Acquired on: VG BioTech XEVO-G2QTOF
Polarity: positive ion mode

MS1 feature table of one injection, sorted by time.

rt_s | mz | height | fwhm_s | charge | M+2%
658 | 337.269 | 5.5e2 | 1 | - | -
658 | 283.259 | 4.7e2 | 1 | - | -
658 | 443.334 | 4.4e2 | 1 | - | -
658 | 548.366 | 4.1e2 | 1 | - | -
658 | 281.246 | 4.1e2 | 3 | - | -
658 | 132.102 | 3.8e2 | 1 | - | -
658 | 116.071 | 3.6e2 | 1 | - | -
659 | 583.438 | 8.9e2 | 3 | - | -
659 | 435.288 | 6.5e2 | 2 | - | -
659 | 509.405 | 6.3e2 | 2 | - | -
659 | 679.433 | 5.2e2 | 0 | - | -
659 | 195.138 | 4.1e2 | 1 | - | -
659 | 280.098 | 3.7e2 | 3 | - | -
659 | 352.315 | 8.4e2 | 1 | - | -
659 | 261.222 | 7.1e2 | 2 | - | -
659 | 601.436 | 6.2e2 | 1 | - | -
659 | 598.496 | 4.5e2 | 2 | - | -
659 | 137.133 | 3.7e2 | 2 | - | -
659 | 483.408 | 6.2e2 | 3 | - | -
659 | 245.223 | 6.1e2 | 0 | - | -
659 | 598.484 | 5.0e2 | 1 | - | -
659 | 443.344 | 3.7e2 | 1 | - | -
659 | 527.435 | 6.5e2 | 3 | - | -
659 | 209.155 | 4.5e2 | 1 | - | -
659 | 661.402 | 4.3e2 | 1 | - | -
659 | 170.096 | 3.9e2 | 4 | - | -
659 | 465.388 | 1.0e3 | 1 | - | -
659 | 635.410 | 8.1e2 | 2 | - | -
659 | 163.112 | 6.6e2 | 2 | - | -
659 | 123.117 | 6.0e2 | 1 | - | -
659 | 235.170 | 4.7e2 | 1 | - | -
659 | 467.420 | 8.3e2 | 2 | - | -
659 | 267.268 | 5.9e2 | 1 | - | -
659 | 383.255 | 3.5e2 | 2 | - | -
659 | 417.288 | 3.5e2 | 1 | - | -
659 | 438.378 | 9.0e2 | 3 | 1 | -
659 | 102.128 | 6.6e2 | 2 | - | -
659 | 598.404 | 6.6e2 | 2 | - | -
659 | 632.404 | 4.4e2 | 1 | - | -
659 | 614.389 | 3.9e2 | 1 | - | -
659 | 570.450 | 8.4e2 | 1 | - | -
659 | 587.409 | 6.6e2 | 2 | - | -
659 | 817.443 | 4.4e2 | 2 | - | -
659 | 661.415 | 4.1e2 | 1 | - | -
659 | 671.378 | 4.0e2 | 1 | - | -
659 | 167.106 | 1.0e3 | 2 | - | -
659 | 645.415 | 8.0e2 | 1 | - | -
659 | 655.379 | 7.3e2 | 2 | - | -
659 | 571.465 | 5.2e2 | 1 | - | -
659 | 631.398 | 4.8e2 | 1 | - | -
660 | 527.439 | 6.5e2 | 1 | - | -
660 | 597.401 | 6.5e2 | 1 | - | -
660 | 260.178 | 6.4e2 | 1 | - | -
660 | 317.211 | 5.4e2 | 1 | - | -
660 | 378.362 | 4.2e2 | 2 | - | -
660 | 663.407 | 4.1e2 | 1 | - | -
660 | 554.465 | 9.3e2 | 3 | - | -
660 | 333.300 | 7.3e2 | 2 | - | -
660 | 443.336 | 5.6e2 | 1 | - | -
660 | 315.197 | 4.1e2 | 2 | - | -
660 | 1007.523 | 3.8e2 | 1 | - | -
660 | 423.382 | 6.4e2 | 1 | - | -
660 | 381.241 | 6.3e2 | 2 | - | -
660 | 504.342 | 5.9e2 | 3 | - | -
660 | 663.433 | 4.2e2 | 1 | - | -
660 | 417.280 | 3.6e2 | 2 | - | -
660 | 581.392 | 5.8e2 | 1 | - | -
660 | 438.388 | 4.4e2 | 1 | - | -
660 | 363.247 | 3.8e2 | 1 | - | -
660 | 268.267 | 3.7e2 | 2 | - | -
660 | 267.264 | 4.6e2 | 1 | - | -
660 | 186.100 | 7.4e2 | 2 | - | -
660 | 101.071 | 4.9e2 | 6 | - | -
660 | 363.234 | 4.0e2 | 1 | - | -
660 | 505.338 | 5.6e2 | 1 | - | -
660 | 267.274 | 4.1e2 | 0 | - | -
660 | 847.449 | 3.6e2 | 1 | - | -
661 | 337.269 | 9.0e2 | 1 | - | -
661 | 171.149 | 5.0e2 | 5 | - | -
661 | 314.268 | 3.9e2 | 1 | - | -
661 | 467.409 | 9.5e2 | 2 | - | -
661 | 195.121 | 3.5e2 | 1 | - | -
661 | 635.408 | 7.9e2 | 2 | - | -
661 | 279.091 | 6.6e2 | 1 | - | -
661 | 431.286 | 4.6e2 | 1 | 1 | -
661 | 371.260 | 4.3e2 | 1 | - | -
661 | 483.414 | 3.6e2 | 0 | - | -
661 | 305.174 | 9.7e2 | 3 | - | -
661 | 146.981 | 6.3e2 | 0 | - | -
661 | 554.470 | 6.1e2 | 1 | - | -
661 | 460.310 | 4.4e2 | 1 | - | -
661 | 422.351 | 4.2e2 | 2 | - | -
661 | 399.303 | 3.8e2 | 1 | - | -
661 | 658.499 | 3.7e2 | 1 | - | -
661 | 581.424 | 3.5e2 | 2 | - | -
661 | 282.277 | 5.3e2 | 2 | - | -
661 | 504.331 | 3.8e2 | 1 | - | -
661 | 188.958 | 8.6e2 | 12 | - | -
661 | 342.299 | 9.7e2 | 2 | - | -
661 | 355.282 | 5.7e2 | 1 | - | -
661 | 408.293 | 4.3e2 | 1 | - | -
661 | 723.462 | 3.7e2 | 2 | - | -
661 | 614.493 | 5.9e2 | 1 | - | -
661 | 817.441 | 4.3e2 | 1 | - | -
661 | 337.275 | 1.0e3 | 2 | - | -
661 | 232.104 | 3.6e2 | 1 | - | -
662 | 283.264 | 7.9e2 | 3 | - | -
662 | 548.373 | 4.1e2 | 1 | - | -
662 | 635.435 | 3.7e2 | 1 | - | -
662 | 146.977 | 3.6e2 | 0 | - | -
662 | 591.384 | 9.6e2 | 3 | - | -
662 | 261.174 | 3.9e2 | 1 | - | -
662 | 448.302 | 3.6e2 | 1 | - | -
662 | 167.090 | 4.5e2 | 1 | - | -
662 | 637.316 | 4.4e2 | 1 | - | -
662 | 163.110 | 4.3e2 | 2 | - | -
662 | 157.102 | 6.1e2 | 2 | - | -
662 | 614.485 | 5.2e2 | 1 | - | -
662 | 279.089 | 7.4e2 | 1 | - | -
662 | 203.107 | 8.7e2 | 3 | - | -
662 | 232.147 | 3.8e2 | 1 | - | -
662 | 190.959 | 8.1e2 | 4 | - | -
662 | 379.269 | 7.0e2 | 2 | - | -
662 | 408.294 | 5.7e2 | 1 | - | -
663 | 591.394 | 9.1e2 | 1 | 1 | -
663 | 445.306 | 4.5e2 | 3 | 1 | -
663 | 537.164 | 3.9e2 | 3 | - | -
663 | 338.344 | 4.9e2 | 2 | - | -
663 | 462.320 | 4.3e2 | 1 | - | -
663 | 483.409 | 3.9e2 | 3 | - | -
663 | 392.280 | 5.2e2 | 2 | - | -
663 | 504.336 | 5.2e2 | 1 | 1 | -
663 | 431.289 | 3.9e2 | 1 | - | -
663 | 716.566 | 4.4e2 | 1 | - | -
663 | 548.364 | 3.8e2 | 2 | - | -
663 | 536.178 | 6.3e2 | 1 | 1 | -
663 | 559.095 | 5.2e2 | 1 | - | -
663 | 527.443 | 4.0e2 | 1 | - | -
663 | 615.411 | 8.7e2 | 1 | 1 | -
663 | 465.379 | 8.4e2 | 3 | - | -
663 | 171.151 | 3.5e2 | 1 | - | -
663 | 267.269 | 5.4e2 | 2 | - | -
663 | 443.330 | 3.9e2 | 1 | - | -
663 | 616.399 | 3.6e2 | 2 | - | -
663 | 363.249 | 8.1e2 | 1 | - | -
663 | 554.464 | 6.9e2 | 3 | - | -
663 | 448.307 | 5.4e2 | 2 | - | -
663 | 635.411 | 4.3e2 | 1 | - | -
663 | 679.443 | 3.9e2 | 1 | - | -
664 | 371.248 | 3.9e2 | 1 | - | -
664 | 557.095 | 8.1e2 | 3 | 1 | -
664 | 460.314 | 7.3e2 | 1 | - | -
664 | 511.446 | 3.5e2 | 2 | - | -
664 | 536.165 | 7.7e2 | 4 | - | -
664 | 170.097 | 3.6e2 | 1 | - | -
664 | 615.406 | 7.3e2 | 2 | - | -
664 | 196.063 | 5.3e2 | 1 | - | -
664 | 333.299 | 4.7e2 | 1 | - | -
664 | 467.415 | 8.4e2 | 2 | - | -
664 | 423.391 | 5.6e2 | 1 | - | -
664 | 190.957 | 7.8e2 | 2 | - | -
664 | 465.383 | 7.1e2 | 1 | - | -
664 | 371.258 | 6.5e2 | 1 | - | -
664 | 383.229 | 5.9e2 | 1 | - | -
664 | 305.175 | 5.2e2 | 2 | - | -
664 | 384.230 | 3.7e2 | 2 | - | -
664 | 422.354 | 3.7e2 | 1 | - | -
665 | 171.149 | 5.5e2 | 3 | - | -
665 | 599.409 | 5.0e2 | 1 | - | -
665 | 443.337 | 4.0e2 | 2 | - | -
665 | 503.336 | 9.8e2 | 1 | - | -
665 | 102.129 | 6.3e2 | 3 | - | -
665 | 554.457 | 3.9e2 | 1 | - | -
665 | 170.098 | 3.5e2 | 1 | - | -
665 | 231.137 | 7.0e2 | 1 | - | -
665 | 635.411 | 4.1e2 | 1 | 1 | -
665 | 402.202 | 4.2e2 | 1 | - | -
665 | 363.243 | 5.7e2 | 2 | - | -
665 | 371.258 | 4.2e2 | 1 | - | -
665 | 405.322 | 3.8e2 | 1 | - | -
665 | 255.234 | 6.1e2 | 0 | - | -
665 | 623.265 | 3.8e2 | 1 | - | -
665 | 554.469 | 3.5e2 | 1 | - | -
665 | 450.379 | 1.0e3 | 2 | - | -
665 | 339.344 | 4.6e2 | 2 | - | -
665 | 494.406 | 6.7e2 | 1 | - | -
665 | 328.265 | 4.8e2 | 2 | - | -
665 | 616.407 | 4.0e2 | 1 | - | -
666 | 328.279 | 5.1e2 | 1 | - | -
666 | 487.304 | 4.6e2 | 2 | - | -
666 | 378.266 | 8.6e2 | 3 | - | -
666 | 85.077 | 5.4e2 | 1 | - | -
666 | 263.151 | 4.3e2 | 1 | - | -
666 | 255.229 | 4.2e2 | 1 | - | -
666 | 101.074 | 5.1e2 | 1 | - | -
666 | 536.170 | 4.1e2 | 2 | - | -
666 | 609.283 | 4.9e2 | 1 | - | -
666 | 599.419 | 4.4e2 | 1 | - | -
666 | 104.107 | 3.7e2 | 1 | - | -
666 | 413.362 | 3.6e2 | 2 | - | -
